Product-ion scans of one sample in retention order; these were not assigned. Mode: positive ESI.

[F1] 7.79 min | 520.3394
mz,INTENSITY
86.0929,391
104.0864,480
104.1081,1578
107.0834,398
121.0994,460
124.9827,563
139.1090,419
141.0220,391
163.0185,638
163.1441,419
184.0718,10000
185.0758,1057
199.0332,494
214.1726,501
258.1140,535
321.2452,391

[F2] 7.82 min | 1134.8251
mz,INTENSITY
86.0966,681
131.0702,463
514.2177,267
559.3879,258
721.4938,903
722.4905,450
776.5172,467
777.5356,614
778.5362,436
780.5536,10000
781.1730,312
781.5530,4170
782.5595,2266
783.5676,627

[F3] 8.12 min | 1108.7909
mz,INTENSITY
184.0697,233
721.4760,752
722.4755,275
777.5134,394
778.5399,322
779.5385,291
780.5475,10000
781.5535,4932
782.5613,2296
783.5670,678

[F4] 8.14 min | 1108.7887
mz,INTENSITY
721.4750,768
722.4739,267
776.5084,262
777.5175,205
778.5327,418
779.5368,247
780.5498,10000
781.5535,4529
782.5599,2219
783.5623,613

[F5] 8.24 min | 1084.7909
mz,INTENSITY
597.4997,275
721.4800,972
722.4758,466
723.4929,362
776.5259,202
777.5418,351
780.5519,10000
781.4620,327
781.5568,4373
782.5598,2338
783.5610,705

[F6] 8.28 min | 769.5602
mz,INTENSITY
105.0684,332
124.9991,342
155.0701,458
184.0317,564
184.0734,10000
185.0762,730
197.1456,367
267.2704,443
269.2241,388
287.2426,468
341.3040,634
385.2421,373
597.4828,504
599.5197,352
623.4991,478
624.5056,5171
625.5145,4824
626.5108,2150
627.3840,357
627.4575,423
627.5358,3706
628.5408,1606
758.5726,1198
766.5270,730
766.5818,342
767.5385,363
767.5771,367
769.5595,674

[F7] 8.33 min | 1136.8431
mz,INTENSITY
146.9826,233
721.4767,535
722.4863,322
778.5383,441
780.5507,10000
781.5524,4507
782.5613,1765
783.5667,540

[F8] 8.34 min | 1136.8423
mz,INTENSITY
721.4911,466
722.4812,365
778.5381,433
779.5564,282
780.5496,10000
781.5546,4688
782.5539,1626
783.5884,594

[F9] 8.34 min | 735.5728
mz,INTENSITY
184.0729,10000
185.0761,951
379.2820,6362
380.2839,1704

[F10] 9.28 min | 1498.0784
mz,INTENSITY
184.0737,974
740.5018,370
756.5645,878
757.5793,454
758.4448,597
758.5711,10000
759.5723,3704
760.4955,544
760.5848,5508
761.5869,1971
762.5043,514
762.5549,478
780.5551,789

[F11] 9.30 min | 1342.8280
mz,INTENSITY
184.0725,5928
186.0726,470
299.1396,853
730.5319,427
756.5536,767
758.5738,10000
759.5755,3752
760.4667,434
760.5916,6841
761.5963,2495
762.5004,550

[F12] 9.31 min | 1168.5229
mz,INTENSITY
146.9873,392
184.0699,703
287.1464,489
299.1064,654
299.1404,9204
300.1434,783
301.1411,367
583.2610,691
584.2633,10000
585.2722,4888
586.2798,1743
780.4985,404
782.5634,434

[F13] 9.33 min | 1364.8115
mz,INTENSITY
184.0731,3369
778.5623,631
780.4760,1005
780.5526,10000
781.4854,871
781.5515,4009
782.5635,2932
783.5893,551
784.5334,524
784.5971,1075
785.5760,1040

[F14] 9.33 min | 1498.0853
mz,INTENSITY
184.0728,2925
730.5360,435
731.5364,864
740.5378,419
754.5335,414
756.5565,1041
757.5543,776
758.4641,399
758.5714,10000
759.4631,466
759.5739,3188
760.5873,5845
761.5800,1987
762.5932,414
780.5707,512

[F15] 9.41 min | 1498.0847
mz,INTENSITY
184.0717,1885
730.4796,432
730.5408,2084
731.5386,932
734.5586,864
740.5309,562
756.5660,1186
757.5266,425
757.5659,747
758.4725,548
758.5642,10000
759.5634,3572
760.4955,685
760.5819,4805
761.5739,2118
762.5059,507
762.5887,679
797.5742,418

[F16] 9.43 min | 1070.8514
mz,INTENSITY
371.1041,428
496.3602,10000
497.3628,2546
576.4464,652
576.4866,422
1068.7638,367
1070.8658,2502

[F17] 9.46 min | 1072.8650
mz,INTENSITY
496.2563,201
496.3582,10000
497.3609,3403
498.3608,875
1068.8362,326
1069.8436,250
1070.8608,4187
1072.8646,3987

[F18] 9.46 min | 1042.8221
mz,INTENSITY
496.3590,10000
497.2489,270
497.3593,2529
498.3597,919
1042.8317,3628

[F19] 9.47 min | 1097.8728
mz,INTENSITY
86.0983,232
332.2812,200
496.3569,10000
497.2728,237
497.3612,3628
498.1870,213
498.3599,1339
499.3742,240
622.0141,229
1092.8502,518
1093.8395,2310
1094.7126,248
1094.8474,2168
1095.8540,1403
1097.8635,2888

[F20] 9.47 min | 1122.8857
mz,INTENSITY
86.0935,332
181.8497,257
437.2711,301
496.2919,250
496.3568,10000
497.2694,277
497.3687,3215
498.3575,811
627.5272,304
828.5391,229
1118.8529,2059
1119.8507,1477
1120.7695,212
1120.8679,1293
1122.8831,2568

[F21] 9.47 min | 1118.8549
mz,INTENSITY
496.2766,573
496.3539,10000
497.3648,1874
498.3514,1360
505.0929,492
638.3644,463
1116.8458,1110
1118.8641,5527

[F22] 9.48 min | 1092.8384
mz,INTENSITY
496.3559,10000
497.3587,3108
498.3534,358
622.0303,321
1092.8387,4148

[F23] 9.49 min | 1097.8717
mz,INTENSITY
496.2865,477
496.3564,10000
497.2767,215
497.3596,3450
498.3579,898
622.0211,305
1092.8380,288
1093.8379,978
1094.8370,1924
1095.8739,1196
1097.8729,3486

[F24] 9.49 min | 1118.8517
mz,INTENSITY
86.0941,378
496.2784,836
496.3556,10000
497.3578,2478
498.3596,1105
1116.8204,482
1118.8496,3206

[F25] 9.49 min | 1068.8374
mz,INTENSITY
496.3568,10000
497.3596,2384
498.3630,733
1068.8361,806

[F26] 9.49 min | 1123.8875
mz,INTENSITY
355.2845,463
496.2697,678
496.3034,1028
496.3595,10000
497.2693,558
497.3543,2440
498.3570,1866
499.3554,742
623.4733,471
627.5363,510
1119.8585,1268
1119.9075,1093
1120.8691,2744
1121.8621,1937
1123.8804,1993

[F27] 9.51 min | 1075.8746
mz,INTENSITY
355.0698,431
373.0960,437
415.0376,498
496.3567,10000
497.3568,6167
498.3163,572
498.3601,1704
499.2900,351
499.3662,812
625.5103,357
626.5173,627
626.5612,572
1070.8677,369
1071.8550,1820
1072.7548,468
1072.8690,3352
1073.8834,2496
1075.8716,775

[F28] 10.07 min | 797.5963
mz,INTENSITY
86.0952,557
96.0904,602
109.1008,557
110.1059,566
146.9783,575
147.1139,584
148.9741,512
184.0738,10000
185.0762,1240
198.0874,5210
199.0220,656
206.0190,512
264.2751,790
313.2752,1150
337.2482,826
599.5045,647
600.4892,908
613.4523,530
653.5419,602
654.5483,755

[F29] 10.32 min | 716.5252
mz,INTENSITY
96.0942,610
109.1009,1285
125.0937,498
147.1210,562
164.0074,635
211.1728,458
216.0821,578
237.2175,851
248.2433,578
252.2663,1638
254.2513,940
264.2651,10000
265.2653,1750
272.2637,1501
282.2835,1252
315.1417,578
444.3371,514
506.4823,1149
518.4867,2634
519.4882,739
536.5090,514
575.4928,2441
577.4790,474

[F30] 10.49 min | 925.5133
mz,INTENSITY
104.1078,1120
173.0603,555
184.0726,10000
185.0790,1042
200.0891,555
268.0020,779
284.0022,1285
303.9803,1460
305.9780,4585
478.3154,759
562.2567,769
587.2805,1013
623.5059,1003
756.5563,2133
758.5579,1470
783.5869,692
827.3817,604
922.0358,1110

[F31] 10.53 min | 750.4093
mz,INTENSITY
86.0951,503
109.1020,320
121.1001,467
133.1007,654
146.9806,1664
147.1175,551
164.0128,334
171.1179,387
184.0735,1997
203.1806,325
330.2749,396
361.2738,1508
363.2831,432
392.2734,507
494.2527,320
547.4948,467
569.4515,463
605.5100,325
605.5553,325
606.5543,392
611.5401,356
612.5573,360
693.4366,347
709.3820,10000
710.2884,432
710.3837,3381
711.3817,3362
712.3811,1166

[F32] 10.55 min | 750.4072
mz,INTENSITY
121.0972,207
131.0889,233
133.1028,203
146.9784,939
164.0124,227
175.1131,205
184.0714,844
203.1796,351
211.2046,303
269.2255,205
308.2996,273
361.2716,1225
385.2611,201
387.2899,403
547.4739,270
569.4561,667
605.5358,211
693.4695,384
709.2566,270
709.3804,10000
710.2587,207
710.3843,3967
711.3024,399
711.3800,5825
712.3759,1287
713.3856,449

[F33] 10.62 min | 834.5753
mz,INTENSITY
146.9820,722
184.0731,10000
185.0751,527
187.1447,269
207.9986,265
239.0958,1034
239.2377,367
240.0944,577
281.0459,296
283.0410,378
285.0083,371
299.0677,925
311.2361,265
313.2741,1292
355.0703,2318
356.0714,995
357.0731,398
359.0232,402
386.2711,496
407.2466,320
429.0900,421
430.0933,285
551.1023,261
663.4894,343
771.4914,476
778.5347,862
830.5686,378
832.5971,332

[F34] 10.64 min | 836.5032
mz,INTENSITY
149.0446,818
167.0535,839
173.1288,419
184.0718,10000
185.0756,749
207.9992,811
221.0865,529
239.0944,1526
267.0108,502
281.0460,529
293.2292,591
299.0562,1045
300.0657,914
313.2668,1829
341.3261,461
355.0642,859
356.0721,1210
357.0656,1093
360.0318,426
385.2675,626
415.0291,433
651.5631,536
652.5574,536
663.4966,2220
664.3742,433
778.5482,880
780.5408,495
836.4926,529

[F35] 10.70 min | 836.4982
mz,INTENSITY
146.9817,1209
167.0559,856
184.0722,10000
222.0812,1042
226.8664,586
229.1905,865
239.0925,632
281.0462,902
299.0662,1554
300.0600,921
313.2733,847
355.0763,1554
356.0728,856
357.0729,939
361.0264,893
430.0880,1116
504.1114,921
516.5825,558
651.5359,1033
719.4735,1479
778.4722,679
778.5345,856
779.5490,781
780.5547,1116
782.5977,717
833.5502,651
834.5167,549
836.5036,837

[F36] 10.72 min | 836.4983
mz,INTENSITY
146.9795,947
184.0734,10000
193.0929,413
227.1847,563
239.0918,548
240.1059,976
299.0582,1182
355.0654,1261
356.0675,1788
357.0732,933
358.0692,1467
359.0287,776
415.0418,798
505.1173,584
577.1508,420
595.4760,577
596.4610,598
597.4766,427
599.4929,641
720.4736,499
721.4750,442
723.4883,484
778.5383,1190
779.5463,784
780.5371,1011
782.5483,534
782.5869,442

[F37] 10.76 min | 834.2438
mz,INTENSITY
146.9828,1407
167.0600,580
184.0715,10000
185.0760,1488
221.0812,751
239.0972,1119
240.0971,499
285.0084,383
299.0316,368
299.0633,1437
300.0576,570
301.0554,469
355.0660,1523
356.0780,1008
357.0519,545
359.0237,883
360.0232,565
415.0338,373
422.3654,383
429.0811,660
504.1052,479
647.4935,580
649.5146,383
651.5312,731
719.4583,540
778.5286,762
780.5658,424
832.5814,630

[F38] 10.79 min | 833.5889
mz,INTENSITY
146.9837,1256
167.0567,737
184.0733,10000
185.0714,802
207.9942,728
222.0875,374
225.0401,513
239.0918,1649
281.0605,448
285.0003,503
299.0604,907
300.0621,677
313.1100,399
355.0714,2173
355.3430,418
356.0753,1002
357.0665,409
416.0380,463
429.0981,478
505.1103,652
506.8723,354
595.4579,543
647.4811,538
771.4987,593
778.5529,608
779.5236,409
829.5577,882
830.5665,693

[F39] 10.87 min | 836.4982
mz,INTENSITY
146.9814,2551
151.0393,591
183.0706,547
184.0718,10000
185.0769,715
225.0430,742
239.0952,1827
241.0669,547
286.0118,618
347.2145,635
355.0656,1404
357.0657,600
358.0745,865
505.1144,591
573.4706,635
595.4500,742
648.3074,565
651.5217,583
719.4736,715
721.4560,706
721.4955,591
723.4940,777
778.5424,3196
779.5494,1562
780.5500,1465
781.5566,1050
832.5904,591
836.5057,874

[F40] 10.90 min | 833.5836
mz,INTENSITY
146.9801,751
149.0474,376
166.1120,387
184.0236,392
184.0718,10000
185.0756,718
208.0030,381
221.0884,623
221.1149,432
299.0593,493
342.3197,359
355.0659,1105
356.0772,465
359.0265,376
369.1144,392
461.4045,359
645.4767,488
646.4873,679
647.4873,651
719.4612,583
720.4617,370
770.4685,353
773.5147,662
778.5279,1043
779.5288,1407
829.5424,471
829.5739,623
831.5793,370

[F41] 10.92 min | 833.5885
mz,INTENSITY
86.0962,920
146.9821,1592
184.0731,10000
185.0744,859
207.9975,455
219.1802,394
249.0419,394
283.9992,566
300.0562,394
355.0700,999
356.0843,638
357.0580,433
359.0541,388
429.0868,471
438.0153,516
595.4708,588
625.5457,377
645.5001,455
646.4725,671
646.4995,848
647.4751,821
649.5063,449
719.4731,920
720.4838,477
773.5054,433
778.5375,1381
779.5592,377
830.5505,566

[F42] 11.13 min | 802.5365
mz,INTENSITY
146.9812,1241
184.0724,10000
619.4714,1102
620.4864,353
743.4064,216
743.4626,438
744.4628,315
802.5405,429

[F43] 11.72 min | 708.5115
mz,INTENSITY
375.1910,676
383.1384,586
439.1983,1036
495.2642,6997
496.2663,2485
497.2645,751
551.2068,533
551.3280,9917
552.3292,3213
553.3294,773
607.3125,480
607.3923,10000
608.3006,503
608.3955,4106
609.3597,548
663.4503,4685
664.4452,2590
665.4390,540

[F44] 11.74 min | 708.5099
mz,INTENSITY
439.2094,1184
495.2656,7896
496.2054,396
496.2724,3494
497.2752,468
498.2944,213
551.1656,205
551.2382,311
551.3308,10000
552.3346,3547
553.2938,268
553.3362,1179
607.2772,553
607.3935,8994
608.2514,200
608.3413,551
608.3956,3550
609.4011,1287
610.4016,238
663.4563,8364
664.4648,2939
665.4625,1169

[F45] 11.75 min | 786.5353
mz,INTENSITY
120.9620,325
123.1075,485
124.0874,10000
125.0851,779
146.9803,727
164.0089,356
184.0741,8262
185.0096,361
185.0847,650
186.0750,392
313.2741,547
495.2630,1511
496.1734,387
496.2619,377
551.3260,2135
552.3450,727
600.5148,361
607.3960,1614
608.3723,345
608.4057,825
613.4866,454
663.4628,2445
665.4645,454
724.4224,320
724.4949,578
783.5646,475

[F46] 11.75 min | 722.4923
mz,INTENSITY
266.9771,352
267.0708,358
298.9771,346
495.2061,758
495.2629,3694
496.2686,1420
497.2766,352
551.3232,4309
552.3356,1671
607.3906,4309
608.4023,1742
609.3746,352
639.4932,674
640.4595,465
640.5027,543
663.4546,2793
664.3796,394
664.4489,1545
664.5129,698
685.4385,10000

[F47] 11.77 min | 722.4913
mz,INTENSITY
439.2021,807
440.2149,275
495.2673,3687
496.2755,1024
497.2707,275
551.2635,652
551.3281,5615
552.3337,2048
607.2684,280
607.3889,4368
608.3079,285
608.3918,2827
609.3900,348
639.5013,1087
663.4421,3076
664.4034,469
664.4696,1116
665.4650,377
685.3063,580
685.3755,1135
685.4319,10000
686.4509,696

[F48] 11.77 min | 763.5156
mz,INTENSITY
94.0645,311
100.0734,547
100.9808,396
101.0688,5693
102.0763,363
164.0088,392
184.0736,10000
185.0759,1718
186.0841,387
213.0101,274
239.0058,288
249.1803,359
551.3339,344
760.4871,599
760.5930,443

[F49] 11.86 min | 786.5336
mz,INTENSITY
87.1008,297
123.0893,600
124.0879,4900
124.9961,423
125.0796,484
142.9406,393
146.9828,459
164.0128,459
184.0009,292
184.0716,10000
185.0751,1043
186.0783,716
551.3339,756
552.3411,464
598.4973,297
599.5036,565
600.5058,781
607.3834,806
614.4685,333
663.4611,938
664.4466,353
724.4788,479
782.5480,373
783.5695,312
784.5740,877

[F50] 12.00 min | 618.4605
mz,INTENSITY
80.9450,814
113.0602,441
248.9766,407
309.1159,434
351.9417,386
413.9720,386
540.0078,468
560.4445,861
560.5019,10000
561.4415,651
561.5031,2773
562.5073,420

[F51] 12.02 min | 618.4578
mz,INTENSITY
80.9484,1534
145.9944,474
308.9401,441
415.9598,533
560.3823,468
560.4979,10000
561.3266,375
561.5054,3821
562.5020,422

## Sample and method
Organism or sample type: Mus musculus
Instrument: maXis
Background: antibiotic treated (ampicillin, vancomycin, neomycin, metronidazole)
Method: C18 reverse phase, ESI positive, maXis Impact HD
Extract: methanol-water (7:3)
Treatment: vehicle gavage
Material: gall bladder
Health: healthy
Title: Antibiotic Mice All Tissue
Tags: Antibiotics, Bile Acids, Mice tissue
